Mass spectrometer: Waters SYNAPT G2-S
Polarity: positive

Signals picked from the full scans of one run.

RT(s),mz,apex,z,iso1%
149,444.159,4.9e2,-,-
149,427.064,3.4e2,-,-
149,125.024,3.2e2,-,-
152,920.278,4.3e2,-,-
152,656.214,3.6e2,-,-
153,183.009,5.3e2,-,-
153,551.607,3.8e2,-,-
153,164.039,3.5e2,-,-
155,143.584,7.1e2,-,-
155,813.248,5.5e2,-,-
155,195.155,5.4e2,-,-
155,231.099,4.8e2,-,-
155,157.141,3.7e2,-,-
155,948.274,3.6e2,-,-
155,162.044,3.6e2,-,-
155,192.067,3.5e2,-,-
155,124.085,6.2e2,-,-
155,132.017,5.3e2,-,-
155,946.771,3.3e2,-,-
156,263.047,7.3e2,-,-
156,132.013,6.9e2,-,-
156,351.104,4.7e2,-,-
156,246.073,4.3e2,-,-
156,238.017,4.2e2,-,-
156,83.060,4.0e2,-,-
156,351.092,3.7e2,-,-
158,104.117,7.0e2,-,-
158,298.169,7.0e2,-,-
158,238.196,4.8e2,-,-
158,213.165,4.4e2,-,-
158,276.277,4.2e2,-,-
158,277.109,3.6e2,-,-
158,445.077,3.4e2,-,-
162,371.312,6.8e2,-,-
162,348.162,5.9e2,-,-
162,333.325,3.9e2,-,-
162,691.566,4.2e2,-,-
163,348.166,6.7e2,-,-
163,363.295,4.7e2,-,-
163,374.196,3.5e2,-,-
163,120.014,3.2e2,-,-
164,468.370,3.3e2,-,-
166,344.285,3.2e2,-,-
167,161.050,4.7e2,-,-
167,178.057,4.0e2,-,-
167,104.020,3.4e2,-,-
167,221.016,4.5e2,-,-
167,238.020,3.9e2,-,-
168,659.174,7.2e2,-,-
168,665.557,6.6e2,-,-
168,461.129,6.5e2,-,-
168,231.059,6.3e2,-,-
168,280.128,4.6e2,-,-
168,233.095,4.5e2,-,-
168,154.130,3.7e2,-,-
168,280.113,3.5e2,-,-
168,427.070,3.4e2,-,-
168,291.077,3.2e2,-,-
169,443.120,6.7e2,-,-
169,257.236,6.0e2,-,-
169,143.585,5.5e2,-,-
169,365.176,5.2e2,-,-
169,361.081,4.7e2,-,-
169,350.162,3.5e2,-,-
169,366.191,3.5e2,-,-
169,85.076,3.4e2,-,-
169,293.009,3.3e2,-,-
169,327.041,3.2e2,-,-
170,293.077,6.6e2,-,-
170,332.153,6.5e2,-,-
170,298.169,6.2e2,-,-
170,867.274,5.2e2,-,-
170,104.117,5.0e2,-,-
170,238.104,5.0e2,-,-
170,170.124,4.9e2,-,-
170,277.112,4.0e2,-,-
170,253.023,3.9e2,-,-
170,177.071,3.9e2,-,-
170,269.108,3.9e2,-,-
170,445.079,3.4e2,-,-
172,117.998,5.6e2,-,-
172,246.072,5.6e2,-,-
172,389.209,4.6e2,-,-
172,256.131,4.6e2,-,-
172,238.102,4.3e2,-,-
172,407.125,4.0e2,-,-
173,255.221,6.4e2,-,-
173,108.994,6.2e2,-,-
173,126.559,5.1e2,-,-
173,140.964,5.1e2,-,-
173,158.036,4.9e2,-,-
173,165.603,4.9e2,-,-
173,309.086,4.6e2,-,-
173,824.727,4.4e2,-,-
173,850.746,4.2e2,-,-
173,354.156,7.0e2,-,-
173,395.049,6.2e2,-,-
173,120.010,6.1e2,-,-
173,259.102,5.8e2,-,-
173,264.099,4.6e2,-,-
173,180.994,4.4e2,-,-
173,87.026,4.4e2,-,-
173,132.100,4.1e2,-,-
174,135.072,6.6e2,-,-
174,389.206,6.1e2,1,41
174,97.010,5.1e2,-,-
174,467.187,4.0e2,-,-
174,371.105,4.0e2,-,-
174,156.591,4.0e2,-,-
174,83.060,3.5e2,-,-
174,363.192,7.1e2,-,-
174,656.222,6.6e2,-,-
174,259.106,5.3e2,-,-
174,382.131,5.1e2,-,-
174,375.192,4.7e2,-,-
174,325.132,4.1e2,-,-
174,233.076,7.2e2,-,-
174,348.184,7.1e2,-,-
174,813.246,5.1e2,-,-
174,157.142,4.4e2,-,-
174,148.080,3.2e2,-,-
174,208.987,4.4e2,-,-
174,822.718,4.0e2,-,-
174,157.091,3.9e2,-,-
174,142.037,3.6e2,-,-
174,93.999,3.5e2,-,-
174,820.701,3.5e2,-,-
174,365.204,3.4e2,-,-
174,213.165,3.2e2,-,-
176,317.076,7.2e2,-,-
176,192.067,5.4e2,-,-
176,137.005,5.3e2,-,-
176,118.996,4.6e2,-,-
176,238.016,4.5e2,-,-
176,127.019,7.3e2,-,-
176,178.055,6.5e2,-,-
176,485.201,6.3e2,-,-
176,192.993,3.5e2,-,-
176,283.124,3.3e2,-,-
179,194.972,7.0e2,-,-
179,338.085,6.1e2,-,-
179,361.174,3.4e2,-,-
179,238.195,3.2e2,-,-
180,127.057,3.5e2,-,-
181,382.125,5.2e2,-,-
183,116.021,3.5e2,-,-
184,443.166,5.8e2,-,-
184,365.181,4.2e2,-,-
184,220.986,3.2e2,-,-
184,118.000,6.8e2,-,-
184,255.027,3.8e2,-,-
184,400.218,3.5e2,-,-
185,250.996,5.3e2,-,-
185,325.184,3.9e2,-,-
185,287.153,3.3e2,-,-
185,974.275,3.2e2,-,-
186,220.008,3.4e2,-,-
186,485.196,5.1e2,1,37
186,395.050,5.1e2,-,-
186,823.712,4.6e2,-,-
187,444.157,7.0e2,-,-
187,367.110,6.1e2,-,-
187,111.025,4.7e2,-,-
187,89.005,4.2e2,-,-
187,142.037,3.8e2,-,-
188,338.089,5.9e2,-,-
188,251.073,5.0e2,-,-
188,473.379,4.7e2,-,-
188,335.168,3.9e2,-,-
188,150.027,6.0e2,-,-
188,269.108,4.2e2,-,-
188,179.051,3.5e2,-,-
188,350.160,3.2e2,-,-
188,263.032,3.8e2,-,-
188,813.746,3.2e2,2,87
188,213.090,5.6e2,-,-
188,457.175,4.0e2,-,-
188,142.033,3.3e2,-,-
189,551.607,5.2e2,-,-
189,171.144,3.7e2,-,-
192,325.130,5.1e2,-,-
192,193.065,3.6e2,-,-
192,237.063,3.3e2,-,-
195,219.079,3.9e2,-,-
195,277.111,3.3e2,-,-
196,668.228,6.4e2,-,-
196,144.083,3.9e2,-,-
196,99.090,3.2e2,-,-
198,813.249,3.5e2,-,-
198,238.195,3.3e2,-,-
198,156.958,6.4e2,-,-
198,325.186,3.5e2,-,-
198,192.071,6.9e2,-,-
198,118.003,3.6e2,-,-
198,361.353,3.5e2,-,-
198,919.281,3.9e2,-,-
198,383.217,3.6e2,-,-
199,120.013,5.3e2,-,-
199,157.092,4.4e2,-,-
199,213.165,4.0e2,-,-
199,130.034,3.2e2,-,-
199,136.009,6.9e2,-,-
199,389.114,4.6e2,-,-
199,473.382,4.4e2,-,-
199,255.026,3.8e2,-,-
201,354.095,4.2e2,-,-
201,164.040,3.2e2,-,-
201,151.021,5.9e2,-,-
201,348.167,4.6e2,-,-
201,220.987,4.1e2,-,-
201,280.089,3.8e2,-,-
201,277.113,3.6e2,-,-
201,108.015,3.5e2,-,-
201,445.076,3.4e2,-,-
202,338.086,5.8e2,-,-
202,142.036,4.2e2,-,-
202,850.743,3.8e2,-,-
202,551.612,3.8e2,-,-
202,239.016,3.3e2,-,-
202,921.277,3.3e2,-,-
202,425.134,6.4e2,-,-
202,283.122,4.0e2,-,-
202,180.993,3.6e2,-,-
202,309.086,3.6e2,-,-
207,197.170,3.3e2,-,-
207,919.272,3.3e2,-,-
207,285.325,3.3e2,-,-
209,132.099,5.0e2,-,-
210,656.219,4.9e2,-,-
210,151.112,3.4e2,-,-
210,691.563,3.3e2,-,-
211,395.048,5.7e2,-,-
211,920.275,4.7e2,2,62
211,126.559,4.4e2,-,-
211,461.129,4.1e2,-,-
211,974.277,3.2e2,-,-
211,238.018,5.5e2,-,-
211,192.067,3.9e2,-,-
211,129.100,3.7e2,-,-
212,183.010,4.7e2,-,-
212,127.058,4.2e2,-,-
212,348.176,6.1e2,-,-
212,85.076,3.2e2,-,-
212,867.280,4.9e2,-,-
212,183.156,4.3e2,-,-
212,919.277,3.8e2,-,-
212,193.065,3.6e2,-,-
214,463.089,5.8e2,-,-
214,308.154,4.2e2,-,-
214,407.123,4.2e2,-,-
215,200.998,3.4e2,-,-
215,214.085,5.5e2,-,-
215,91.021,4.4e2,-,-
215,348.163,4.0e2,-,-
215,211.150,3.3e2,-,-
215,822.713,3.3e2,-,-
215,135.570,6.5e2,-,-
215,281.145,6.2e2,-,-
215,473.378,4.0e2,-,-
215,264.100,3.9e2,-,-
215,298.138,3.4e2,-,-
217,304.289,3.7e2,-,-
220,133.061,4.2e2,-,-
220,213.019,3.4e2,-,-
221,118.002,4.3e2,-,-
221,118.995,4.2e2,-,-
221,443.120,3.2e2,-,-
222,338.091,3.8e2,-,-
222,810.717,4.1e2,-,-
222,162.044,3.2e2,-,-
224,132.018,5.1e2,-,-
224,280.131,3.9e2,-,-
225,551.604,4.2e2,-,-
225,97.075,3.5e2,-,-
225,947.278,4.5e2,-,-
225,351.105,3.6e2,-,-
226,231.100,5.8e2,-,-
226,172.159,4.2e2,-,-
226,511.126,4.1e2,-,-
226,582.716,3.7e2,-,-
227,348.182,5.3e2,-,-
227,325.185,4.9e2,-,-
229,120.015,3.8e2,-,-
229,252.030,3.6e2,-,-
229,200.998,3.3e2,-,-
230,467.191,5.5e2,-,-
230,251.074,4.4e2,-,-
230,220.008,3.7e2,-,-
230,263.032,3.7e2,-,-
230,96.994,3.7e2,-,-
230,135.026,3.6e2,-,-
230,366.192,3.4e2,-,-
230,293.040,7.2e2,-,-
230,133.011,5.6e2,-,-
230,473.377,4.6e2,-,-
230,919.285,4.2e2,-,-
230,165.603,5.6e2,-,-
230,177.601,3.5e2,-,-
233,354.155,5.3e2,-,-
233,213.093,4.4e2,-,-
233,822.712,3.2e2,-,-
235,850.746,4.1e2,-,-
235,814.246,4.3e2,-,-
235,127.057,3.4e2,-,-
236,338.086,6.4e2,-,-
236,136.012,5.3e2,-,-
236,171.146,3.3e2,-,-
237,463.085,4.0e2,-,-
237,179.050,3.7e2,-,-
237,70.066,3.3e2,-,-
239,127.019,6.9e2,-,-
239,338.089,5.6e2,-,-
239,106.979,3.7e2,-,-
239,824.727,4.5e2,-,-
239,335.170,3.8e2,-,-
240,920.779,5.1e2,-,-
240,325.131,4.9e2,-,-
240,157.142,4.2e2,-,-
240,947.277,3.4e2,-,-
240,866.266,4.3e2,-,-
240,473.376,3.6e2,-,-
240,407.125,3.4e2,-,-
241,457.177,3.7e2,-,-
242,473.380,5.3e2,-,-
242,156.591,4.2e2,-,-
242,697.257,4.2e2,-,-
242,381.200,6.1e2,-,-
242,142.036,5.2e2,-,-
242,256.131,4.9e2,-,-
242,321.137,4.1e2,-,-
242,195.009,3.7e2,-,-
242,348.179,5.5e2,-,-
242,255.027,4.9e2,-,-
242,365.175,4.7e2,-,-
242,336.147,4.2e2,-,-
242,868.270,3.5e2,-,-
242,275.096,3.4e2,-,-
242,280.131,3.3e2,-,-
243,323.171,4.2e2,-,-
243,448.115,3.7e2,-,-
244,195.156,6.0e2,-,-
244,150.021,3.6e2,-,-
244,218.078,3.4e2,-,-
246,946.777,5.4e2,-,-
248,973.280,3.2e2,-,-
250,121.030,6.6e2,-,-
250,144.082,4.3e2,-,-
251,161.058,7.1e2,-,-
251,123.008,3.7e2,-,-
251,116.021,3.5e2,-,-
252,338.083,7.2e2,-,-
252,136.010,7.0e2,-,-
252,237.061,3.7e2,-,-
253,332.152,5.0e2,-,-
253,656.226,5.0e2,-,-
253,467.187,4.0e2,-,-
253,298.259,3.8e2,-,-
253,177.602,3.3e2,-,-
253,840.747,3.3e2,-,-
254,659.172,7.0e2,-,-
254,220.008,3.4e2,-,-
255,867.279,5.4e2,-,-
255,946.783,5.2e2,1,77
255,124.085,5.1e2,-,-
255,1079.316,4.0e2,-,-
255,264.099,3.2e2,-,-
255,87.025,3.8e2,-,-
255,231.057,3.5e2,-,-
255,183.155,4.4e2,-,-
255,321.135,4.1e2,-,-
255,691.566,4.0e2,-,-
256,920.277,4.7e2,1,45
256,360.349,7.3e2,-,-
256,263.058,5.9e2,-,-
256,348.164,4.9e2,-,-
256,214.083,4.5e2,-,-
256,276.277,3.3e2,-,-
256,365.181,3.2e2,-,-
259,814.248,4.4e2,2,70
259,808.700,3.8e2,-,-
261,338.088,6.8e2,-,-
261,411.093,6.3e2,-,-
261,257.236,4.6e2,-,-
261,332.150,4.3e2,-,-
261,164.040,3.8e2,-,-
261,365.174,3.5e2,-,-
265,656.215,5.5e2,1,35
265,866.291,5.0e2,-,-
265,126.559,3.8e2,-,-
265,666.557,3.5e2,-,-
265,237.060,4.6e2,-,-
265,322.172,3.7e2,-,-
265,551.607,3.6e2,-,-
265,298.140,3.3e2,-,-
265,335.169,3.2e2,-,-
265,275.096,3.6e2,-,-
265,339.164,3.5e2,-,-
266,814.743,3.8e2,-,-
266,120.010,5.0e2,-,-
266,840.752,4.6e2,-,-
